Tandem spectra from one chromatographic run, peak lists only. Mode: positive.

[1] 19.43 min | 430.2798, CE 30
333.3616/141
102.1275/316
88.1118/1000
54.9931/141

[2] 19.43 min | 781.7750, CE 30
396.3881/354
184.0741/478
88.1121/1000

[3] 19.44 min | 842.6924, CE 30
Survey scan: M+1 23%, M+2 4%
703.6746/541
198.0833/619
197.0813/1000
184.0745/514

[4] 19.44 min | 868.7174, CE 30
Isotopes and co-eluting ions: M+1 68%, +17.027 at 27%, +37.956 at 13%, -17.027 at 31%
823.7239/761
179.1745/706
133.0763/1000
110.0401/644

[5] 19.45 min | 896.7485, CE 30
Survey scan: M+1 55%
896.7407/353
418.2820/53
267.3184/56
238.8886/55
102.1275/1000

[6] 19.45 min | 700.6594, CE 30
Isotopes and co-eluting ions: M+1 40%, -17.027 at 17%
622.0006/275
197.1065/226
197.0805/1000
109.1002/357
105.0005/614
95.0861/399
88.1121/398

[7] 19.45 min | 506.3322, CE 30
102.1281/126
88.1117/1000
72.1108/125
58.6190/97
58.5279/103

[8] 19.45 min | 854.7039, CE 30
473.3258/1000
119.9780/987
110.9085/946

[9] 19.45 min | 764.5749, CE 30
432.7337/33
202.8406/37
195.2267/34
109.1014/36
103.1322/34
102.1275/1000

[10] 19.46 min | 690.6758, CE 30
300.8335/988
191.1093/892
114.1669/1000
100.7239/917
97.0639/926

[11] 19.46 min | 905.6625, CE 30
905.6666/1000
758.5042/108
603.4418/219
346.8260/97
345.8048/88

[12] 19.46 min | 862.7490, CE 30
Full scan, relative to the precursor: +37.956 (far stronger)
850.7401/622
577.4862/1000
184.0734/688
145.1026/608
124.9480/602

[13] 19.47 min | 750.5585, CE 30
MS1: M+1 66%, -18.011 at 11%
88.1119/1000

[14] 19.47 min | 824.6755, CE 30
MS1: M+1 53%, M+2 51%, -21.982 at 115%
592.8636/542
505.4293/592
350.9963/669
184.0736/1000
148.1629/604
121.1015/858
95.0856/944

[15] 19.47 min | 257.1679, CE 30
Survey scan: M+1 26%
257.1667/1000
212.5906/127
169.4756/150
50.1772/122

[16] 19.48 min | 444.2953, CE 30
366.9110/192
155.1624/184
102.1278/552
88.1117/1000

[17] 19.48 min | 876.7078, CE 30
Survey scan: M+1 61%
557.4620/1000
184.0732/514
142.0947/546
133.1016/542
105.8852/443
101.9644/392
95.0853/742
92.0617/443

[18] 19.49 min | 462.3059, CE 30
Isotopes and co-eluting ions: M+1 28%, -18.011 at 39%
147.6099/171
102.1275/553
88.1119/1000
86.9089/193

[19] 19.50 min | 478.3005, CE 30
88.1118/1000

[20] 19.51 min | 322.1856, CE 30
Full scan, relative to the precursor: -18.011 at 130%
214.2595/785
65.6201/1000
65.3621/835

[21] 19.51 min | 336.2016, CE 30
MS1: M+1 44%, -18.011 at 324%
197.1909/934
177.5119/928
162.5304/896
121.6641/993
93.7857/896
86.6952/1000
54.4046/878

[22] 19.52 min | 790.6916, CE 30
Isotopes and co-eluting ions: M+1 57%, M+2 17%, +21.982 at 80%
759.1794/535
733.6115/481
487.8666/465
391.3983/462
184.0737/808
133.0855/1000
89.0595/993

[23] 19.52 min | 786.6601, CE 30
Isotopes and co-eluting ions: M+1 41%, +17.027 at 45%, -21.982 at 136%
529.4260/271
521.4572/719
184.0740/1000
135.1174/252
121.1009/419
109.1007/353
95.0854/361
88.1121/590
83.0855/273

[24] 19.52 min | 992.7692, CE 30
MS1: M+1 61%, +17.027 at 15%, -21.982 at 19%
417.9143/1000
268.6864/850

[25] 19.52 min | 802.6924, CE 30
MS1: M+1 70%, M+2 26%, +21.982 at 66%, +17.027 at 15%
784.0958/315
184.0740/1000
128.6607/263
113.1633/307

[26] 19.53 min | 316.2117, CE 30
202.2185/904
123.0811/920
88.1121/1000

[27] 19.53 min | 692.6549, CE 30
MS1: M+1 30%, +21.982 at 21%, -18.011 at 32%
330.4062/838
234.8284/800
161.0343/1000
116.1250/813
97.8894/808

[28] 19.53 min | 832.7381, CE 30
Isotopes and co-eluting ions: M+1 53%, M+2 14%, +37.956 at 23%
527.1469/445
184.0728/1000
102.1280/493
88.1120/922

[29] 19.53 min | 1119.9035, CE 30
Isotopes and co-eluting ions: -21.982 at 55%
933.5909/868
681.8820/1000
625.5214/822
241.6201/827
118.4837/736

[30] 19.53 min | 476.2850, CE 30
383.9027/328
187.0805/305
128.9600/302
102.1276/542
88.1118/1000
61.8903/271
59.0604/547

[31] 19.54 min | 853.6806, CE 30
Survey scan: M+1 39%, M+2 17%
293.2003/911
173.3840/1000
106.3004/864
102.9385/914

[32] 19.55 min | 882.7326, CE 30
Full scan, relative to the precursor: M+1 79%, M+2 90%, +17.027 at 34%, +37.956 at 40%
350.7275/888
338.5427/902
176.6879/852
130.8766/865
105.3542/1000

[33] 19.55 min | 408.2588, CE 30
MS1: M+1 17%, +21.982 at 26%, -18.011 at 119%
322.9784/785
233.2967/707
113.0605/710
88.1118/1000

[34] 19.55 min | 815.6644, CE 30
350.7015/609
296.7758/573
184.0731/1000
137.1393/476

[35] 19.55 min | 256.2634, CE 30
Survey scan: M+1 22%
256.2625/1000
249.3565/96
196.4693/118
194.0102/175
138.7453/97
95.8503/126
75.8151/86
52.2950/115

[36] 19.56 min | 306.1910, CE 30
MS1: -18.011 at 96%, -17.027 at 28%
227.9383/958
223.5290/838
95.6445/885
69.4892/858
66.9677/804
60.1592/1000

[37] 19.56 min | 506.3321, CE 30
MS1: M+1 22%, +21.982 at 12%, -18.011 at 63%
88.1119/1000
80.8722/98
60.7032/113

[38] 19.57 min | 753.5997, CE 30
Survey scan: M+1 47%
753.6005/1000
541.4204/88
519.4403/80
513.3930/133
491.4075/45
351.2538/65
297.2412/99
184.0731/46
128.8481/27
108.0947/32
88.1119/50

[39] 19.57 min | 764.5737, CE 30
529.4094/32
521.4446/46
520.4462/52
450.8779/32
413.4287/37
135.1178/31
133.0880/31
121.1016/38
109.1011/34
102.1275/1000
95.0858/38
88.1126/39
81.0701/45

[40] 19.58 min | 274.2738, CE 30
274.2739/1000
266.0827/124
237.5468/121
185.2286/121
174.5409/139
174.4187/128
94.4750/111
83.1772/120
78.1576/128
64.6819/123

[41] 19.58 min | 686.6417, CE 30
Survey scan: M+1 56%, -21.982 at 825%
686.6365/1000
295.7143/248
218.5856/183
216.6931/208
185.6318/193
172.8571/227
142.4164/219
78.4217/236

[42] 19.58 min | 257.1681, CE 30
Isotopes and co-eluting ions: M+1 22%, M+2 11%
257.1673/1000
83.0846/139

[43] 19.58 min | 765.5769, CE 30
262.7111/79
261.3590/71
171.5457/71
103.1312/141
102.1274/1000

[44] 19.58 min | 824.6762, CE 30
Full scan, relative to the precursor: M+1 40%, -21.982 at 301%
533.4623/748
211.5660/711
184.0735/1000
122.2850/723
118.7015/756

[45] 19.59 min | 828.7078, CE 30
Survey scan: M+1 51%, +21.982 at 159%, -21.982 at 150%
597.3458/600
206.1429/790
184.0743/1000
128.8849/556

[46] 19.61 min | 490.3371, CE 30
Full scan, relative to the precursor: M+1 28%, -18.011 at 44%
169.0320/151
88.1117/1000
63.0506/125
59.0604/230

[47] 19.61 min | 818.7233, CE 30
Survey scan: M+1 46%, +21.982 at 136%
185.9301/166
184.0735/332
88.1119/1000

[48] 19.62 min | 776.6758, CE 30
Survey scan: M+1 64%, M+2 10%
384.9268/584
184.0738/806
102.1274/588
89.0595/1000

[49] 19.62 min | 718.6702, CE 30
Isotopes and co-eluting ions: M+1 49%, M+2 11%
339.2906/551
313.0418/152
282.2797/1000
88.1120/226

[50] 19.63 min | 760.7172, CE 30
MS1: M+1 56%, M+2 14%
184.0738/145
133.0862/129
89.0595/120
88.1119/1000

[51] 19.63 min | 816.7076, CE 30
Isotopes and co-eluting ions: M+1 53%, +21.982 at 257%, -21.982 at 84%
184.0724/1000
102.6389/517

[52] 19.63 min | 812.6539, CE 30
583.4736/478
555.4420/707
519.4381/447
493.4251/574
325.2747/499
197.0816/769
184.0728/425
161.1327/658
147.1176/399
135.1167/624
133.1015/484
121.1013/788
119.0851/629
107.0851/405
102.1275/507
95.0855/1000
93.0696/568
91.0544/479

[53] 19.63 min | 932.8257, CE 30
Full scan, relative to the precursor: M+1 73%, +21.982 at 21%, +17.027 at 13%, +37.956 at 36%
293.2103/1000
223.6334/675
221.9296/712
202.3068/662
201.9175/651
146.4667/636
126.2870/761

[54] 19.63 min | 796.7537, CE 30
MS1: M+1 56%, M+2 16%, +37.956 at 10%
635.9244/64
197.0824/118
184.0737/68
174.1942/59
88.1118/1000

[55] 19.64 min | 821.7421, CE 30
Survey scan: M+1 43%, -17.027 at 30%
411.7227/640
184.0729/718
162.8945/557
102.1272/1000
88.1118/845

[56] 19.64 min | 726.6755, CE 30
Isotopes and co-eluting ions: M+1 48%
709.6861/493
303.2290/548
296.2948/565
227.0433/449
123.1172/574
121.1014/458
109.1017/878
107.0857/440
97.1011/447
95.0855/789
81.9533/378
81.0699/1000

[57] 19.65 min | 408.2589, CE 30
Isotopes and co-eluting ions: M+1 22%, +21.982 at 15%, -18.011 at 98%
246.8200/829
198.5423/1000
108.0304/943

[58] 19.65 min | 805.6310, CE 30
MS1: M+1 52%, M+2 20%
805.6279/1000
579.4424/74
321.3403/78
193.9040/75
184.0736/186
88.1114/98

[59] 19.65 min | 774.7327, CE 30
533.4560/555
325.2773/342
184.0738/672
121.1011/481
109.1001/375
102.1279/1000
95.0856/557

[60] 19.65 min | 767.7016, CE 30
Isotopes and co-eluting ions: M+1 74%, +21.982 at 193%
541.4211/807
527.4109/1000
480.3098/602
398.9318/630
261.9419/608
102.1279/814

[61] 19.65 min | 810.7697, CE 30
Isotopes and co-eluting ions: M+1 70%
738.3062/242
614.1900/274
361.0585/256
222.8168/240
207.8765/302
184.0736/707
102.1278/1000

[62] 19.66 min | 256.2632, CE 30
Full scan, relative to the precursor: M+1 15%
256.2632/1000
217.9892/100
194.0094/120

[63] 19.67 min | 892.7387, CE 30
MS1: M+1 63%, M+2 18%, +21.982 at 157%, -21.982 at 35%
772.8283/831
724.0873/860
701.3230/758
184.0733/1000
147.9811/718

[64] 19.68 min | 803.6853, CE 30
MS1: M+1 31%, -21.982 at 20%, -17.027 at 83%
272.6409/349
188.4618/432
184.0735/1000
148.2691/434
122.6875/354
117.2455/393

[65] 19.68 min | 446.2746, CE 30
102.1276/462
88.1119/1000

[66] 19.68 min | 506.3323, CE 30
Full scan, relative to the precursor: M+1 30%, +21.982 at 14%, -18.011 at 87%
238.4888/131
102.1276/250
88.1121/1000
59.0606/165
53.7893/134

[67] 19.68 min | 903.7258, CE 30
646.4828/417
590.5189/421
584.4771/902
583.4677/804
297.2406/507
267.2112/420
201.1641/709
161.1332/472
145.1010/680
135.1169/832
133.1016/801
131.0854/553
121.1011/803
119.0854/732
117.0704/421
109.1014/1000
105.0697/601
95.0856/988

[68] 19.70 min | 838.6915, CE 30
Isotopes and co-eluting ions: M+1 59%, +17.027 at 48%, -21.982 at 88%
609.5003/490
519.4415/1000
455.4633/412
368.3537/509
252.8197/404
201.1642/550
184.0732/386
173.1351/464
135.1169/676
131.0859/453
121.1008/867
121.0872/396
119.0853/387
95.0853/606
95.0386/367

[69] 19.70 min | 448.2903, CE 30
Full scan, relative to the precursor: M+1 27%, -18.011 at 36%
102.1280/125
88.1117/1000
74.0963/176
60.4671/117

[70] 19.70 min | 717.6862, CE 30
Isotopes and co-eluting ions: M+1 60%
717.6764/1000
598.9929/337
133.0866/346
121.1012/306
111.1167/414
109.1017/451
97.1012/438
83.0857/496
81.0697/457

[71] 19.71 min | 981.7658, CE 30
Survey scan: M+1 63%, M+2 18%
817.9352/772
604.5240/892
466.8163/1000
199.2400/813
194.2320/848
126.1038/897
109.1185/856

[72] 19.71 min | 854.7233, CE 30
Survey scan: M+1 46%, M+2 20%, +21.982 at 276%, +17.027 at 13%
184.0742/1000
154.5978/762
119.1085/786
94.2254/818
91.5530/688

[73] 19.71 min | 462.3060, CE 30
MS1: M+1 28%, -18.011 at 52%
272.7065/166
207.9616/206
102.1278/751
88.1119/1000

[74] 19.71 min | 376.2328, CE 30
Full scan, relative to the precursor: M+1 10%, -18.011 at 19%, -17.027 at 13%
360.1478/232
359.4835/219
196.7322/233
118.7991/204
88.1121/1000
87.0560/232
86.7670/213
74.8242/212
64.3609/214

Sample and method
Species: Caenorhabditis elegans
Instrument: Thermo Orbitrap ID-X Tribrid
Sample: medium: NGM plates with OP50, 51 mM NaCl; genotype: osm-8(dr170) ptr-23(dr180) double mutant; material: whole worms (day 1 adults); method: positive mode lipidomics, C18; time: day 1 adult; sample source: C.Elegans tissue
Dataset: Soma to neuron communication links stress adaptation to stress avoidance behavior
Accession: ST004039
